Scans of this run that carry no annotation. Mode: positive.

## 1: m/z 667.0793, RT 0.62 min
```text
x=658.3321 y=51
x=649.1039 y=49
x=636.0894 y=54
x=623.0303 y=133
x=622.0320 y=999
x=620.9778 y=46
x=620.9268 y=46
x=612.1545 y=62
x=584.8511 y=57
x=558.0380 y=95
x=533.6115 y=79
x=522.8440 y=57
x=486.9447 y=43
x=477.8929 y=68
x=455.9879 y=162
x=403.0381 y=62
x=351.9385 y=49
x=332.9529 y=89
x=330.9432 y=92
x=309.9547 y=51
x=266.9463 y=54
x=248.9148 y=60
x=244.9309 y=76
x=241.0118 y=68
x=225.0131 y=81
x=139.0348 y=57
```

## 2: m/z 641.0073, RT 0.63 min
```text
x=641.0109 y=476
x=633.6082 y=267
x=602.0200 y=999
x=601.2103 y=209
x=599.0814 y=279
x=596.7350 y=232
x=581.9970 y=616
x=573.5211 y=349
x=572.7852 y=244
x=552.8232 y=349
x=542.9963 y=279
x=529.1785 y=256
x=471.7472 y=244
x=430.9020 y=256
x=428.9769 y=407
x=398.9631 y=267
x=391.1075 y=256
x=377.8596 y=500
x=343.8581 y=325
x=331.0158 y=209
x=228.9067 y=197
x=90.1264 y=349
```

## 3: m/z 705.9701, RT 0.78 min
```text
x=705.9727 y=362
x=663.6045 y=87
x=657.9757 y=113
x=651.7552 y=63
x=646.0136 y=63
x=645.0199 y=115
x=644.0095 y=999
x=643.9161 y=55
x=624.3295 y=84
x=622.0264 y=100
x=602.0420 y=163
x=601.9963 y=123
x=584.0208 y=55
x=568.2800 y=66
x=563.7043 y=81
x=544.8948 y=102
x=396.9947 y=63
x=373.9594 y=87
x=350.9393 y=121
x=339.0281 y=58
x=293.8307 y=92
x=292.9110 y=68
x=289.8396 y=52
x=194.1015 y=84
x=172.9747 y=60
x=90.9773 y=89
x=88.1114 y=84
x=84.0830 y=79
```

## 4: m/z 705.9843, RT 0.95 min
```text
x=705.9794 y=581
x=686.9740 y=50
x=681.5671 y=53
x=645.0161 y=123
x=644.8213 y=91
x=644.0081 y=999
x=635.5663 y=76
x=622.0480 y=70
x=605.7449 y=82
x=604.0408 y=73
x=602.6805 y=82
x=602.0119 y=79
x=597.9487 y=91
x=596.8925 y=64
x=582.0098 y=111
x=564.9862 y=55
x=539.0190 y=64
x=518.9964 y=50
x=503.8872 y=82
x=455.9935 y=91
x=395.8243 y=55
x=311.9460 y=79
x=289.9337 y=79
x=219.8761 y=50
x=204.9795 y=58
x=191.9557 y=67
x=188.0107 y=82
x=84.9614 y=76
```

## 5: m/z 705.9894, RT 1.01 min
```text
x=705.9834 y=394
x=646.0082 y=55
x=645.0363 y=91
x=644.9472 y=58
x=644.0154 y=999
x=638.9785 y=58
x=622.0468 y=105
x=603.0251 y=105
x=602.0246 y=234
x=598.6277 y=58
x=594.5200 y=73
x=581.9878 y=73
x=562.0141 y=55
x=530.6910 y=114
x=499.9875 y=55
x=477.9855 y=61
x=449.3682 y=73
x=447.7179 y=67
x=374.9707 y=96
x=352.0312 y=55
x=314.9296 y=85
x=311.9483 y=67
x=290.8989 y=55
x=282.9534 y=55
x=271.9265 y=64
x=268.9241 y=53
x=250.7853 y=53
x=247.9375 y=102
```

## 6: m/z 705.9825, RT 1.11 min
```text
x=705.9726 y=700
x=646.0117 y=138
x=645.0390 y=94
x=645.0069 y=60
x=644.0023 y=999
x=637.9645 y=75
x=618.3193 y=75
x=606.9351 y=66
x=604.9343 y=60
x=603.0746 y=94
x=603.0306 y=91
x=602.0229 y=236
x=601.9787 y=94
x=578.4725 y=79
x=558.4988 y=88
x=541.9918 y=107
x=466.8669 y=63
x=414.8719 y=75
x=401.8158 y=66
x=397.8635 y=85
x=393.9298 y=82
x=386.9192 y=82
x=336.3092 y=88
x=251.0984 y=101
x=248.9881 y=97
x=247.9340 y=119
x=225.9892 y=88
x=184.0764 y=94
```

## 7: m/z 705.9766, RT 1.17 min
```text
x=705.9796 y=320
x=690.0013 y=75
x=687.9856 y=62
x=686.9729 y=77
x=685.9746 y=110
x=658.7047 y=60
x=657.9922 y=72
x=647.3317 y=47
x=646.0106 y=102
x=645.0101 y=137
x=644.0101 y=999
x=639.8055 y=65
x=616.2341 y=60
x=602.0140 y=312
x=597.9490 y=87
x=587.8901 y=65
x=583.0103 y=67
x=582.0173 y=50
x=579.9498 y=50
x=520.9440 y=65
x=504.8253 y=52
x=458.0044 y=57
x=455.9873 y=52
x=430.9833 y=60
x=427.9149 y=45
x=371.9982 y=45
x=310.9894 y=55
x=265.0212 y=92
```

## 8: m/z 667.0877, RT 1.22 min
```text
x=641.5019 y=43
x=623.0206 y=111
x=622.0294 y=999
x=620.9603 y=34
x=602.0261 y=30
x=595.8392 y=41
x=527.2216 y=77
x=476.0033 y=58
x=411.2652 y=64
x=400.0379 y=47
x=394.9815 y=30
x=393.9704 y=143
x=392.9842 y=39
x=353.9536 y=62
x=351.9680 y=38
x=335.7753 y=38
x=334.9565 y=39
x=311.9326 y=38
x=290.0027 y=64
x=274.9288 y=83
x=269.9445 y=69
x=248.9172 y=32
x=247.9286 y=69
x=245.9377 y=43
x=229.9256 y=45
x=211.9408 y=41
x=204.9759 y=30
```

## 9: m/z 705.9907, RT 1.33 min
```text
x=705.9825 y=999
x=690.9920 y=42
x=689.9875 y=38
x=677.0283 y=47
x=650.8585 y=45
x=648.9389 y=37
x=645.9958 y=38
x=645.0054 y=190
x=644.8196 y=40
x=644.0108 y=766
x=622.1847 y=63
x=622.0178 y=88
x=602.0135 y=83
x=570.7037 y=45
x=558.7531 y=35
x=557.7098 y=50
x=551.9264 y=43
x=538.0187 y=42
x=533.9486 y=37
x=520.9800 y=32
x=520.3365 y=32
x=517.9959 y=58
x=432.8820 y=55
x=413.9711 y=43
x=395.7592 y=40
x=305.1827 y=40
x=231.9782 y=43
x=83.0220 y=30
```

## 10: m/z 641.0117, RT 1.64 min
```text
x=641.0082 y=999
x=629.9309 y=114
x=622.0344 y=114
x=603.0171 y=253
x=602.0042 y=247
x=597.1276 y=132
x=596.9768 y=144
x=593.4382 y=169
x=591.7347 y=120
x=582.0295 y=277
x=581.9775 y=144
x=565.5524 y=169
x=551.4667 y=114
x=542.1041 y=169
x=525.1780 y=156
x=515.0029 y=126
x=509.7274 y=193
x=502.0018 y=126
x=479.9368 y=138
x=417.8774 y=150
x=395.9616 y=126
x=375.0848 y=132
x=374.7071 y=169
x=371.9398 y=138
x=346.1246 y=138
x=266.0409 y=150
x=217.0784 y=187
x=216.2579 y=169
```

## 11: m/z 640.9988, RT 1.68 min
```text
x=640.9940 y=302
x=637.9747 y=256
x=634.7733 y=124
x=619.2239 y=139
x=614.7623 y=217
x=607.0930 y=186
x=602.0200 y=999
x=584.0208 y=132
x=577.9286 y=132
x=554.2740 y=170
x=540.0320 y=287
x=539.9924 y=147
x=525.9266 y=163
x=518.0315 y=325
x=487.0663 y=147
x=460.9424 y=194
x=453.1145 y=170
x=441.9804 y=132
x=417.8824 y=147
x=401.9950 y=147
x=336.0372 y=225
x=321.1936 y=147
x=298.7216 y=217
x=284.9444 y=194
x=272.9399 y=240
x=246.9866 y=240
x=232.9214 y=201
x=196.9824 y=240
```

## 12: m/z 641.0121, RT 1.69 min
```text
x=605.0186 y=250
x=604.5722 y=367
x=602.0117 y=999
x=582.0187 y=382
x=577.2757 y=323
x=539.7632 y=500
x=525.5785 y=485
x=517.0991 y=485
x=458.0561 y=264
x=451.7322 y=279
x=450.9177 y=353
x=392.8123 y=264
x=378.7852 y=367
x=358.7941 y=382
x=311.9533 y=353
x=289.9891 y=411
x=270.9373 y=500
x=154.9683 y=514
x=125.9863 y=353
```

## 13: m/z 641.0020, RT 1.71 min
```text
x=640.9951 y=999
x=638.8646 y=195
x=609.8734 y=228
x=602.0407 y=413
x=600.7488 y=206
x=594.7772 y=174
x=566.6974 y=250
x=560.8843 y=271
x=525.5487 y=239
x=519.0074 y=304
x=515.5557 y=239
x=509.7095 y=206
x=473.1689 y=250
x=471.0566 y=185
x=371.1107 y=217
x=360.9739 y=271
x=350.4231 y=250
x=325.0563 y=228
x=294.9425 y=185
x=288.9835 y=282
x=274.9182 y=217
x=265.0800 y=315
x=227.8974 y=478
x=217.9617 y=358
x=91.0398 y=228
```

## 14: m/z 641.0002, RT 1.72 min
```text
x=640.9963 y=971
x=625.0746 y=694
x=602.0186 y=694
x=580.9584 y=721
x=569.3708 y=527
x=566.9548 y=611
x=562.7643 y=555
x=550.7993 y=472
x=544.9423 y=666
x=538.8259 y=833
x=538.0282 y=583
x=522.0085 y=583
x=497.9419 y=500
x=477.9527 y=666
x=473.0871 y=555
x=440.9568 y=638
x=427.9479 y=555
x=425.3266 y=500
x=419.0601 y=749
x=397.9690 y=611
x=371.9776 y=999
x=338.0216 y=888
x=337.6698 y=943
x=319.9395 y=500
x=299.0391 y=583
x=286.8447 y=638
x=265.2522 y=472
x=229.0365 y=694
```

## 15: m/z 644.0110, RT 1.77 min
```text
x=644.0123 y=999
x=642.0507 y=49
x=641.9923 y=65
x=641.4865 y=31
x=641.0056 y=243
x=637.9649 y=63
x=606.0186 y=49
x=602.9763 y=36
x=602.0301 y=120
x=599.0605 y=40
x=572.3444 y=39
x=566.7551 y=44
x=548.1672 y=45
x=538.0164 y=42
x=515.9369 y=32
x=498.1414 y=47
x=455.9883 y=60
x=448.2238 y=55
x=421.7363 y=52
x=414.9657 y=32
x=393.9836 y=28
x=392.8648 y=36
x=379.9715 y=31
x=258.8719 y=28
x=254.9311 y=49
x=248.9185 y=36
x=184.0620 y=32
x=140.0739 y=60
```

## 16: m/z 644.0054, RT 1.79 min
```text
x=642.2513 y=169
x=642.0009 y=169
x=641.4920 y=123
x=640.9961 y=999
x=639.8342 y=240
x=604.0376 y=143
x=602.0259 y=324
x=592.0171 y=162
x=584.7398 y=149
x=572.8825 y=123
x=571.6992 y=169
x=547.8820 y=130
x=539.9990 y=123
x=521.0025 y=162
x=499.9893 y=123
x=463.8489 y=312
x=449.3615 y=221
x=436.1346 y=221
x=423.3422 y=136
x=417.8798 y=214
x=395.0151 y=162
x=382.9159 y=117
x=353.9566 y=130
x=330.8575 y=156
x=289.9313 y=156
x=247.9789 y=136
x=247.9325 y=253
x=227.9585 y=169
```

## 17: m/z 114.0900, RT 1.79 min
```text
x=114.0901 y=999
x=100.9452 y=48
x=90.9496 y=176
```

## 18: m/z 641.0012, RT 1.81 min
```text
x=641.0074 y=999
x=638.2053 y=307
x=637.9354 y=216
x=636.9372 y=261
x=619.2286 y=284
x=603.0157 y=193
x=602.0377 y=874
x=583.0867 y=227
x=581.9861 y=204
x=576.9686 y=454
x=553.0108 y=431
x=544.9913 y=227
x=535.2729 y=363
x=532.9723 y=272
x=474.7581 y=216
x=462.8223 y=318
x=403.7229 y=216
x=393.9521 y=227
x=352.0280 y=329
x=334.1456 y=284
x=302.8684 y=227
x=301.0768 y=443
x=268.8541 y=193
```

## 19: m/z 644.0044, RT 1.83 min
```text
x=644.0114 y=999
x=641.4635 y=41
x=641.0005 y=185
x=640.9554 y=61
x=640.7703 y=35
x=635.9807 y=40
x=602.0367 y=76
x=599.9467 y=30
x=583.0225 y=35
x=582.0098 y=109
x=551.2142 y=60
x=537.9966 y=35
x=519.9882 y=36
x=517.9874 y=35
x=493.9360 y=35
x=475.9922 y=36
x=407.8040 y=36
x=378.1219 y=28
x=353.9583 y=33
x=329.9951 y=56
x=328.0042 y=53
x=313.9853 y=40
x=268.0063 y=41
x=247.9324 y=33
x=225.9574 y=43
x=212.9169 y=30
```

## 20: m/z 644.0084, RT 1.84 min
```text
x=644.0101 y=999
x=641.4986 y=107
x=641.0047 y=227
x=631.9914 y=37
x=625.2322 y=46
x=624.0425 y=30
x=602.0228 y=110
x=601.8171 y=35
x=576.7833 y=56
x=575.9421 y=56
x=567.0845 y=48
x=540.0035 y=35
x=522.9041 y=35
x=521.9989 y=37
x=518.0137 y=53
x=496.7632 y=30
x=469.3914 y=50
x=455.9723 y=45
x=428.4959 y=40
x=422.8723 y=38
x=417.9731 y=37
x=335.9517 y=34
x=314.9417 y=42
x=284.9006 y=50
x=273.9836 y=59
x=212.1065 y=54
x=186.9772 y=37
x=83.0208 y=46
```

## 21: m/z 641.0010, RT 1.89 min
```text
x=640.9990 y=999
x=637.9803 y=253
x=630.0715 y=388
x=622.4966 y=418
x=602.0231 y=492
x=582.0037 y=358
x=567.8543 y=268
x=561.9170 y=253
x=558.9498 y=298
x=542.0037 y=581
x=533.9200 y=328
x=521.9856 y=283
x=502.9843 y=388
x=502.9492 y=253
x=494.1086 y=343
x=464.8532 y=313
x=458.0048 y=239
x=457.9359 y=268
x=456.9960 y=283
x=423.3228 y=358
x=422.8152 y=567
x=421.8637 y=239
x=357.0468 y=298
x=347.8972 y=403
x=206.8867 y=492
x=192.0497 y=462
x=155.0709 y=537
x=119.0844 y=268
```

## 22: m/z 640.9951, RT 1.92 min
```text
x=641.0001 y=999
x=621.9600 y=486
x=618.9692 y=305
x=617.9514 y=250
x=602.0252 y=264
x=601.9482 y=319
x=596.0306 y=430
x=589.2515 y=333
x=583.9236 y=319
x=582.0151 y=444
x=579.9427 y=333
x=551.1255 y=305
x=539.9836 y=264
x=518.0110 y=278
x=509.8840 y=347
x=504.4399 y=305
x=482.0735 y=444
x=393.9791 y=402
x=373.1130 y=402
x=369.0662 y=347
x=333.9731 y=278
x=317.9990 y=333
x=274.9303 y=291
x=254.8888 y=402
x=249.2260 y=666
x=245.9451 y=375
x=243.9410 y=402
x=139.0385 y=500
```

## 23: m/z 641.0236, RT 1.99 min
```text
x=641.0185 y=999
x=630.9927 y=185
x=610.4498 y=240
x=603.0275 y=453
x=602.0230 y=426
x=599.3102 y=278
x=593.2454 y=176
x=582.0346 y=185
x=574.5190 y=259
x=537.9269 y=148
x=518.0092 y=222
x=488.6990 y=278
x=487.0221 y=204
x=485.0406 y=204
x=439.0360 y=240
x=434.7514 y=240
x=420.1345 y=194
x=376.9587 y=194
x=370.8929 y=148
x=346.0865 y=157
x=339.1578 y=194
x=326.9418 y=278
x=290.9509 y=231
x=277.0211 y=194
x=262.9328 y=204
x=225.9686 y=166
x=212.9185 y=333
x=170.9674 y=268
```

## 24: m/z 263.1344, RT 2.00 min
```text
x=263.1371 y=243
x=261.1304 y=999
x=255.0747 y=61
x=242.1219 y=51
x=170.9996 y=48
x=143.0867 y=51
x=137.1320 y=46
x=132.1016 y=36
x=85.0488 y=38
x=81.9577 y=49
```

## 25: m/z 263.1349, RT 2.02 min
```text
x=261.1309 y=999
x=260.8422 y=88
x=257.0298 y=82
x=242.9892 y=49
x=235.1064 y=70
x=223.0931 y=53
x=221.0013 y=42
x=187.0359 y=33
x=162.0732 y=39
x=147.1143 y=61
x=146.0369 y=58
x=134.9780 y=51
x=84.0800 y=28
x=75.0440 y=61
```

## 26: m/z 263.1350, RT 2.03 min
```text
x=263.1344 y=387
x=261.1691 y=57
x=261.1342 y=999
x=260.7328 y=32
x=260.0486 y=26
x=258.8867 y=26
x=247.0872 y=32
x=239.9124 y=37
x=221.0104 y=28
x=205.1037 y=56
x=205.0806 y=31
x=205.0335 y=32
x=188.1082 y=49
x=184.9735 y=34
x=109.9657 y=26
```

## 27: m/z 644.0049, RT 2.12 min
```text
x=644.0137 y=999
x=641.9851 y=45
x=641.0098 y=182
x=629.7347 y=41
x=602.0194 y=111
x=600.8617 y=66
x=597.0355 y=39
x=557.2225 y=49
x=553.9489 y=41
x=550.7794 y=35
x=541.9954 y=47
x=539.9949 y=39
x=539.0121 y=45
x=536.9247 y=39
x=519.9726 y=33
x=517.9857 y=55
x=499.9800 y=49
x=493.1823 y=41
x=455.0147 y=45
x=450.9472 y=49
x=436.1869 y=43
x=394.1411 y=43
x=331.9584 y=61
x=315.8319 y=43
x=310.9283 y=68
x=260.9326 y=37
x=221.0633 y=45
x=212.9119 y=61
```

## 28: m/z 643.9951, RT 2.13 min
```text
x=641.2317 y=405
x=641.0088 y=518
x=640.9054 y=480
x=627.2541 y=245
x=602.0206 y=999
x=601.9655 y=301
x=600.0428 y=217
x=597.9781 y=433
x=581.9885 y=217
x=569.1520 y=226
x=558.0220 y=301
x=546.5743 y=358
x=544.9938 y=245
x=541.0503 y=254
x=540.0126 y=433
x=518.0074 y=396
x=491.0461 y=217
x=425.1204 y=264
x=423.1341 y=217
x=410.0989 y=264
x=377.0663 y=207
x=343.1447 y=207
x=334.8879 y=217
x=278.1493 y=264
x=254.9266 y=273
x=238.0826 y=283
x=224.9575 y=226
x=205.9567 y=339
```

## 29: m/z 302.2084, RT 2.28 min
```text
x=302.2054 y=11
x=285.1758 y=15
x=284.1799 y=265
x=283.1745 y=999
x=283.1259 y=23
x=265.1675 y=14
x=239.1493 y=42
x=221.1386 y=40
x=195.2162 y=12
x=178.1109 y=11
x=177.1108 y=124
x=162.0695 y=11
x=161.1191 y=10
x=144.1080 y=15
x=134.0906 y=49
x=133.0854 y=447
x=114.0646 y=13
x=90.0646 y=11
x=89.0586 y=315
x=87.0423 y=13
```

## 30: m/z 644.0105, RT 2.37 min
```text
x=644.0123 y=999
x=642.5064 y=47
x=641.5078 y=50
x=641.2860 y=57
x=641.0004 y=178
x=619.5407 y=41
x=602.0219 y=60
x=562.0387 y=31
x=554.1269 y=40
x=553.0341 y=55
x=530.0906 y=62
x=506.0618 y=60
x=480.1534 y=57
x=457.9254 y=40
x=451.9766 y=45
x=445.2557 y=52
x=403.2201 y=43
x=390.8913 y=36
x=333.0020 y=55
x=295.2227 y=60
x=292.8839 y=38
x=281.0340 y=35
x=279.0237 y=31
x=257.1165 y=40
x=186.0513 y=45
x=184.9660 y=33
x=181.0156 y=41
x=177.0313 y=60
```

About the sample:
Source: Homo sapiens
MS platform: maXis
Study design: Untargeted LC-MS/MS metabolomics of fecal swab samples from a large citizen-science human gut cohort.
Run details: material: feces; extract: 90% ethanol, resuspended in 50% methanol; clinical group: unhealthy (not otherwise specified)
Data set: AmericanGut3K dataset
